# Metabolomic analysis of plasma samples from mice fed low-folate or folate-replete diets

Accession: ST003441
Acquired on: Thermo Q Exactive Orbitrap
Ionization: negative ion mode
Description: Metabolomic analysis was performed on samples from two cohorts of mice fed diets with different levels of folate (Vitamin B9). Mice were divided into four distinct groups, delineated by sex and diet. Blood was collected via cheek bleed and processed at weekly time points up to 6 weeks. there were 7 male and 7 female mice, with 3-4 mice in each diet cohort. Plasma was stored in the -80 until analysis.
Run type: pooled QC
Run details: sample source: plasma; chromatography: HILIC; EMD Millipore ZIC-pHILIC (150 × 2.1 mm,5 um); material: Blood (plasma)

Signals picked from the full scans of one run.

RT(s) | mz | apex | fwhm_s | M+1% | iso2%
564 | 654.175 | 5.1e4 | 9 | - | -
564 | 866.560 | 4.5e4 | 16 | - | -
564 | 871.595 | 4.2e4 | 27 | - | -
565 | 486.022 | 2.2e5 | 13 | - | -
565 | 286.978 | 2.0e5 | 19 | - | -
565 | 461.157 | 1.3e5 | 12 | - | -
565 | 398.003 | 1.0e5 | 15 | - | -
565 | 564.999 | 9.7e4 | 16 | - | -
565 | 378.089 | 6.8e4 | 17 | - | -
565 | 613.123 | 5.7e4 | 14 | - | -
565 | 307.068 | 4.3e4 | 8 | - | -
566 | 87.045 | 1.9e5 | 21 | - | -
566 | 646.052 | 1.1e5 | 10 | - | -
566 | 543.016 | 1.0e5 | 14 | - | -
566 | 218.067 | 8.2e4 | 12 | - | -
566 | 396.019 | 7.7e4 | 13 | - | -
566 | 626.065 | 6.6e4 | 8 | - | -
566 | 648.077 | 5.8e4 | 9 | - | -
566 | 591.139 | 5.2e4 | 10 | - | -
566 | 918.059 | 5.2e4 | 7 | - | -
566 | 250.145 | 4.9e4 | 35 | - | -
566 | 446.096 | 3.6e4 | 9 | - | -
568 | 304.071 | 3.6e5 | 21 | - | -
568 | 124.014 | 1.9e5 | 17 | - | -
568 | 379.083 | 1.7e5 | 16 | 18 | -
568 | 874.101 | 1.0e5 | 10 | - | -
568 | 123.992 | 9.3e4 | 8 | - | -
568 | 374.038 | 8.1e4 | 8 | - | -
568 | 793.045 | 7.3e4 | 12 | 47 | -
568 | 668.031 | 5.4e4 | 9 | - | -
568 | 127.040 | 4.7e4 | 47 | - | -
568 | 404.105 | 3.8e4 | 13 | - | -
569 | 396.007 | 3.9e5 | 13 | 22 | -
569 | 521.034 | 3.3e5 | 13 | 10 | 19
569 | 113.036 | 2.6e5 | 13 | - | -
569 | 624.069 | 1.8e5 | 9 | - | -
569 | 771.068 | 1.5e5 | 10 | 25 | 28
569 | 124.045 | 1.5e5 | 9 | - | -
569 | 896.081 | 8.2e4 | 8 | - | -
569 | 311.110 | 8.0e4 | 15 | - | -
569 | 336.142 | 7.6e4 | 12 | - | -
569 | 585.126 | 6.1e4 | 12 | - | -
569 | 116.035 | 5.9e4 | 50 | - | -
569 | 473.163 | 5.9e4 | 10 | - | -
569 | 217.072 | 5.9e4 | 120 | - | -
569 | 537.007 | 5.9e4 | 10 | - | -
569 | 125.013 | 5.9e4 | 15 | - | -
569 | 815.027 | 4.7e4 | 12 | - | -
569 | 122.003 | 4.1e4 | 12 | - | -
569 | 876.097 | 3.8e4 | 6 | - | -
570 | 125.005 | 2.4e5 | 18 | - | -
570 | 749.086 | 1.8e5 | 9 | 27 | 33
570 | 115.077 | 1.8e5 | 532 | - | -
570 | 173.046 | 1.4e5 | 55 | - | -
570 | 408.045 | 9.9e4 | 16 | - | -
570 | 257.078 | 6.7e4 | 12 | - | -
570 | 370.028 | 6.6e4 | 8 | - | -
570 | 164.072 | 4.9e4 | 35 | - | -
570 | 558.990 | 3.9e4 | 10 | - | -
570 | 95.025 | 3.8e4 | 13 | - | -
571 | 115.004 | 1.2e5 | 19 | - | -
571 | 243.018 | 8.4e4 | 11 | - | -
571 | 227.794 | 8.0e4 | 65 | - | -
571 | 411.984 | 6.3e4 | 12 | - | -
571 | 403.046 | 4.9e4 | 9 | - | -
571 | 123.996 | 4.7e4 | 12 | - | -
571 | 163.988 | 3.9e4 | 16 | - | -
571 | 152.036 | 3.9e4 | 94 | - | -
571 | 127.077 | 3.9e4 | 79 | - | -
571 | 487.023 | 3.9e4 | 13 | - | -
572 | 266.088 | 1.7e5 | 12 | - | -
572 | 479.924 | 1.2e5 | 14 | - | -
572 | 391.103 | 1.2e5 | 9 | - | -
572 | 298.972 | 8.8e4 | 14 | - | -
572 | 543.001 | 8.3e4 | 15 | - | -
572 | 267.072 | 7.8e4 | 12 | - | -
572 | 293.082 | 6.5e4 | 12 | - | -
572 | 357.940 | 6.4e4 | 16 | - | -
572 | 236.078 | 6.2e4 | 22 | - | -
572 | 400.951 | 4.9e4 | 11 | - | -
572 | 409.099 | 4.3e4 | 15 | - | -
572 | 361.093 | 3.8e4 | 15 | - | -
572 | 425.040 | 3.8e4 | 8 | - | -
572 | 305.012 | 3.8e4 | 19 | - | -
573 | 164.000 | 1.6e5 | 16 | - | -
573 | 401.947 | 1.3e5 | 14 | - | -
573 | 419.958 | 8.2e4 | 18 | - | -
573 | 310.997 | 6.3e4 | 8 | - | -
575 | 225.796 | 2.9e5 | 72 | - | -
575 | 174.829 | 2.0e5 | 14 | - | -
575 | 202.120 | 9.1e4 | 17 | - | -
575 | 289.002 | 7.7e4 | 12 | - | -
575 | 299.970 | 7.2e4 | 21 | - | -
575 | 176.826 | 6.9e4 | 12 | - | -
575 | 181.998 | 4.7e4 | 13 | - | -
575 | 152.972 | 4.6e4 | 18 | - | -
575 | 169.087 | 3.7e4 | 116 | - | -
575 | 153.029 | 3.6e4 | 20 | - | -
576 | 221.801 | 3.8e5 | 69 | 9 | -
576 | 453.928 | 1.1e5 | 15 | - | -
576 | 220.808 | 9.7e4 | 13 | - | -
576 | 215.812 | 5.6e4 | 13 | - | -
576 | 218.011 | 4.6e4 | 15 | - | -
576 | 293.099 | 4.3e4 | 9 | - | -
576 | 277.145 | 3.9e4 | 8 | - | -
577 | 145.051 | 1.9e5 | 12 | - | -
577 | 278.043 | 1.5e5 | 14 | - | -
577 | 222.044 | 1.2e5 | 12 | - | -
577 | 206.011 | 6.6e4 | 14 | - | -
577 | 181.966 | 5.0e4 | 11 | - | -
577 | 214.811 | 4.3e4 | 12 | - | -
578 | 225.100 | 2.2e5 | 11 | - | -
578 | 218.811 | 8.2e4 | 14 | - | -
578 | 313.052 | 7.5e4 | 15 | - | -
578 | 216.810 | 6.9e4 | 16 | - | -
578 | 301.059 | 6.0e4 | 13 | - | -
578 | 206.047 | 5.0e4 | 19 | - | -
578 | 269.964 | 4.6e4 | 8 | - | -
578 | 219.809 | 3.8e4 | 12 | - | -
578 | 298.115 | 3.6e4 | 11 | - | -
579 | 210.932 | 2.3e5 | 21 | - | -
579 | 99.045 | 7.2e4 | 12 | - | -
579 | 209.935 | 7.1e4 | 21 | - | -
579 | 218.807 | 6.4e4 | 14 | - | -
579 | 170.046 | 5.8e4 | 14 | - | -
581 | 144.067 | 6.1e4 | 20 | - | -
581 | 265.020 | 6.1e4 | 13 | - | -
581 | 162.960 | 3.8e4 | 14 | - | -
582 | 116.929 | 2.1e5 | 5 | - | -
582 | 298.914 | 4.4e4 | 15 | - | -
582 | 298.990 | 4.1e4 | 15 | - | -
582 | 207.037 | 3.8e4 | 8 | - | -
583 | 324.094 | 2.7e5 | 12 | - | -
583 | 286.912 | 2.5e5 | 20 | - | -
583 | 239.065 | 8.5e4 | 12 | - | -
583 | 261.073 | 5.5e4 | 13 | - | -
583 | 597.601 | 5.4e4 | 16 | 93 | -
583 | 297.083 | 4.6e4 | 14 | - | -
584 | 204.052 | 9.9e4 | 11 | - | -
584 | 199.073 | 8.3e4 | 9 | - | -
584 | 234.922 | 8.2e4 | 18 | - | -
584 | 193.036 | 6.4e4 | 29 | - | -
584 | 243.063 | 5.9e4 | 11 | - | -
584 | 275.023 | 5.8e4 | 19 | - | -
584 | 86.025 | 5.4e4 | 14 | - | -
584 | 268.902 | 4.7e4 | 14 | - | -
584 | 238.128 | 3.7e4 | 71 | - | -
585 | 896.909 | 2.8e5 | 21 | 91 | -
585 | 251.032 | 1.9e5 | 11 | - | -
585 | 272.087 | 1.6e5 | 8 | - | -
585 | 233.925 | 1.1e5 | 14 | - | -
585 | 329.031 | 7.1e4 | 9 | - | -
585 | 281.087 | 5.3e4 | 8 | - | -
585 | 184.008 | 5.0e4 | 9 | - | -
585 | 258.071 | 4.6e4 | 8 | - | -
586 | 265.083 | 1.5e5 | 12 | - | -
586 | 446.152 | 9.0e4 | 11 | - | -
586 | 144.028 | 7.9e4 | 9 | - | -
586 | 161.057 | 7.6e4 | 13 | - | -
586 | 182.013 | 6.9e4 | 9 | - | -
586 | 292.085 | 5.6e4 | 11 | - | -
586 | 145.992 | 5.3e4 | 8 | - | -
586 | 255.039 | 5.2e4 | 9 | - | -
586 | 72.009 | 5.1e4 | 8 | - | -
586 | 253.029 | 4.9e4 | 8 | - | -
586 | 364.890 | 4.5e4 | 12 | - | -
586 | 287.912 | 4.1e4 | 18 | - | -
586 | 107.039 | 3.8e4 | 8 | - | -
586 | 166.010 | 3.6e4 | 9 | - | -
588 | 74.025 | 3.9e5 | 11 | - | -
588 | 288.106 | 2.0e5 | 9 | - | -
588 | 235.067 | 1.9e5 | 8 | - | -
588 | 355.979 | 1.5e5 | 9 | - | -
588 | 238.109 | 1.2e5 | 82 | - | -
588 | 144.015 | 1.1e5 | 12 | - | -
588 | 288.909 | 9.8e4 | 19 | - | -
588 | 77.029 | 7.7e4 | 11 | - | -
588 | 307.115 | 6.9e4 | 13 | - | -
588 | 308.043 | 6.5e4 | 12 | - | -
588 | 208.009 | 5.7e4 | 9 | - | -
588 | 279.998 | 5.4e4 | 9 | - | -
588 | 253.042 | 5.3e4 | 6 | - | -
588 | 148.062 | 4.9e4 | 8 | - | -
588 | 315.124 | 4.2e4 | 9 | - | -
588 | 227.093 | 4.0e4 | 58 | - | -
588 | 284.990 | 3.6e4 | 8 | - | -
588 | 231.982 | 3.6e4 | 9 | - | -
589 | 282.008 | 1.9e5 | 8 | - | -
589 | 337.968 | 1.0e5 | 8 | - | -
589 | 279.000 | 8.1e4 | 9 | - | -
589 | 294.180 | 6.2e4 | 36 | - | -
589 | 221.155 | 5.0e4 | 54 | - | -
589 | 236.031 | 4.6e4 | 8 | - | -
589 | 238.040 | 4.5e4 | 9 | - | -
589 | 114.902 | 4.2e4 | 80 | - | -
590 | 340.068 | 1.5e5 | 13 | - | -
590 | 239.141 | 1.0e5 | 101 | - | -
590 | 175.061 | 8.7e4 | 16 | - | -
590 | 219.992 | 7.0e4 | 11 | - | -
590 | 200.057 | 5.0e4 | 13 | - | -
